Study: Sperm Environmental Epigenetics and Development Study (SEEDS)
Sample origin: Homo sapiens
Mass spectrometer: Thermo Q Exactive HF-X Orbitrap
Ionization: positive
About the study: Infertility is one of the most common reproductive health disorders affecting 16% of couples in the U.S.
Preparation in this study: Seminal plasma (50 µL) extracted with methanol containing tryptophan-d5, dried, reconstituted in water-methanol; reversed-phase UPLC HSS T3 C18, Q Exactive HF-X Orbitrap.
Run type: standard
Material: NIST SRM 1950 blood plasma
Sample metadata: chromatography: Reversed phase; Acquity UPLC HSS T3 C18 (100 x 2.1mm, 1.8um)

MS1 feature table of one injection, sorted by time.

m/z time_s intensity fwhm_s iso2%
203.053 992 3.1e5 14 -
321.204 992 3.0e5 11 -
561.413 993 7.9e6 8 -
156.100 993 2.9e6 6 -
521.420 993 2.3e6 9 -
167.107 993 3.8e5 9 -
455.334 995 9.4e6 4 -
541.387 995 2.5e6 6 -
129.102 995 3.3e5 17 -
379.282 996 4.4e6 6 -
163.148 996 5.6e5 14 -
180.980 996 5.2e5 15 -
187.058 996 4.2e5 15 -
110.097 996 3.6e5 14 -
142.086 996 3.5e5 14 -
110.058 996 3.2e5 17 -
113.071 998 3.1e5 23 -
153.127 999 4.0e6 6 -
156.100 999 3.9e6 7 -
171.138 999 3.7e6 9 -
135.117 999 1.6e6 7 -
459.344 999 8.5e5 15 -
295.115 999 6.2e5 21 -
409.292 999 5.4e5 9 -
229.105 999 3.4e5 31 -
155.107 999 3.4e5 12 -
461.241 1001 7.5e6 9 -
249.258 1001 6.4e6 4 -
109.101 1001 6.0e6 6 -
459.240 1001 5.0e6 9 -
397.271 1001 5.0e6 4 -
469.389 1001 4.7e6 9 -
615.460 1001 4.1e6 7 -
81.070 1001 3.6e6 6 -
123.117 1001 3.2e6 6 -
279.232 1001 3.1e6 7 -
449.362 1001 2.9e6 7 -
575.467 1001 2.8e6 6 -
137.133 1001 2.5e6 6 -
463.235 1001 2.3e6 9 -
